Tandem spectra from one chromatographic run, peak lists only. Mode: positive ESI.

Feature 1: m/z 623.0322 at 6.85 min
strong (>30%): 477.9853 540.0035 623.0316
medium (5-30%): 393.9637 413.9707 415.9663 455.9828 475.9885 541.0074 558.0150

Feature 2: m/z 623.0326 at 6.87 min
strong (>30%): 540.0040 623.0318
medium (5-30%): 331.9425 393.9627 413.9713 415.9661 455.9822 475.9892 477.9851 558.0143

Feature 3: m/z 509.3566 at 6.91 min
strong (>30%): 509.3576
medium (5-30%): 95.0523 256.2479 283.2487 467.3463 507.3995
weak (<5%): 135.0886 469.3567 506.3864 507.3420

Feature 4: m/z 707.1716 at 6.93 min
strong (>30%): 707.1707
medium (5-30%): 223.0450 284.9956 299.0510 301.0463 355.0590 356.0617 357.0587 361.0158 705.5118

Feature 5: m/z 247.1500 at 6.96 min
strong (>30%): 124.0574
medium (5-30%): 107.0283 125.0596 148.0615 165.0870

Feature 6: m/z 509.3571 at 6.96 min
strong (>30%): 509.3577
medium (5-30%): 109.0695 125.0656 228.2153 256.2464 283.2504 467.3421 469.3582 507.3793 507.4297

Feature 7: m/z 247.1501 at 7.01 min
strong (>30%): 124.0573
medium (5-30%): 83.0239 107.0279 148.0610 165.0878
weak (<5%): 125.0562 189.0917 245.1959

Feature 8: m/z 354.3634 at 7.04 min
strong (>30%): 284.2800 354.3631
weak (<5%): 88.0406 102.0564 285.2887 286.2881

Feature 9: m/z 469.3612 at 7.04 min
strong (>30%): 469.3603
medium (5-30%): 95.0508 133.0733 212.2176 215.0851 429.3093 466.3679 466.4282 467.2164 467.3484

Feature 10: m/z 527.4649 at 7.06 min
strong (>30%): 237.2043 524.4080 525.4096
medium (5-30%): 95.0512 97.0679 109.0701 121.0719 135.0883 149.1066 219.1912

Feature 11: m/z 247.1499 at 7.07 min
strong (>30%): 124.0571
medium (5-30%): 107.0284 148.0614 165.0884

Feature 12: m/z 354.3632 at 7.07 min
strong (>30%): 284.2813 354.3634
medium (5-30%): 285.2831
weak (<5%): 88.0773 158.1293

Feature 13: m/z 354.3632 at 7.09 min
strong (>30%): 284.2804 354.3637
medium (5-30%): 298.2950
weak (<5%): 223.0695 285.2864 352.3472

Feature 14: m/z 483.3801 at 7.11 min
strong (>30%): 483.3816
medium (5-30%): 107.0531 121.0702 135.0882 149.0699 159.0886 215.1552 233.1704 287.2211 443.3342

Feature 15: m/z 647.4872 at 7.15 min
strong (>30%): 647.4869
medium (5-30%): 177.0304 335.2068 336.2083 349.2250 391.2369 515.3362 644.4715 644.5289 645.4662

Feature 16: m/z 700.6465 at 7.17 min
strong (>30%): 264.2543 282.2648 300.2775 682.6377 683.6372
medium (5-30%): 252.2510 262.2363 265.2374 283.2697 664.6210

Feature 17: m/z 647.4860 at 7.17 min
strong (>30%): 647.4857
medium (5-30%): 177.0319 335.2104 336.2158 391.2390 504.3668 644.4614 645.4769
weak (<5%): 515.3303 644.5262

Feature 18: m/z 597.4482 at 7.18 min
strong (>30%): 597.4497
medium (5-30%): 594.4700 595.4355
weak (<5%): 203.0475 311.2853 317.2012 443.3483 487.3720 595.3909 595.4713

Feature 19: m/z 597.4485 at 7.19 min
strong (>30%): 597.4484
weak (<5%): 312.3194 443.3463 469.3583 487.3708 488.3781 497.2758 594.4685 595.3809 595.4685

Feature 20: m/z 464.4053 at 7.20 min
strong (>30%): 436.4107 464.4066
medium (5-30%): 95.0516 177.0658 226.1615 254.1605 299.0484 437.4146 446.3918 447.4005

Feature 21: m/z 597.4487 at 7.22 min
strong (>30%): 597.4485
medium (5-30%): 487.3711 497.2772 595.4386
weak (<5%): 290.2346 311.2885 312.3207 411.3551 488.3723 594.4659

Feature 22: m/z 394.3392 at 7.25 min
strong (>30%): 394.3393
medium (5-30%): 134.0688
weak (<5%): 95.0514 109.0692 137.1031 237.0934 322.2430 323.2473 324.2567 355.2400

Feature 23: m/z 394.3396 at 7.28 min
strong (>30%): 394.3388
medium (5-30%): 134.0686
weak (<5%): 95.0508 105.0375 121.0723 135.0714 268.1648 322.2418 323.2511 324.2551

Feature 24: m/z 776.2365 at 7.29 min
strong (>30%): 299.0495 355.0596
medium (5-30%): 223.0440 284.9964 356.0605 357.0595 359.0199 360.0183 371.0910 429.0829

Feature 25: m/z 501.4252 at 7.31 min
strong (>30%): 501.4230
weak (<5%): 163.1245 243.1180 244.1245 430.3632 457.3441 463.3500 498.4135 499.3719 499.4184

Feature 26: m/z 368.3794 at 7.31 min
strong (>30%): 312.3138 368.3791
medium (5-30%): 88.0401 284.2835 313.3183
weak (<5%): 73.0078 102.0599 159.0919 237.0904 314.3199

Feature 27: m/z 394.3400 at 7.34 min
strong (>30%): 394.3377
medium (5-30%): 95.0508 109.0688 134.0684 145.0748 159.0904 213.1388 252.1645 268.1652 269.1726

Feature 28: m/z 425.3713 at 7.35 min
strong (>30%): 95.0519 109.0692 165.0663
medium (5-30%): 121.0711 135.0883 149.1061 161.1080 189.1414 203.1594 423.3605

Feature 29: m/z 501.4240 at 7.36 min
strong (>30%): 501.4250
medium (5-30%): 243.1191 498.4170 499.3707 499.4164
weak (<5%): 255.2147 430.3623 463.3528 464.3528 467.3447

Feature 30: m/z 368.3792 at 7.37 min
strong (>30%): 312.3120 368.3807
medium (5-30%): 107.0548 237.0960 284.2819 284.9971 299.0556 313.3167 366.3615

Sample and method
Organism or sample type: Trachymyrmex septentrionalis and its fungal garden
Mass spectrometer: impact HD
Study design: Extracts of Trachymyrmex septentrionalis fungus gardens were collected on sampling trips in New Jersey (2017) and North Carolina (2019) and profiled by LC-MS/MS. The design is observational, comparing sampling region and garden chamber, with blanks, QC and standards included.
Material: fungus garden
Latitude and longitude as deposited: 34.70 N, 78.62 W
Chamber: top
Extract: dichloromethane:methanol 2:1
Data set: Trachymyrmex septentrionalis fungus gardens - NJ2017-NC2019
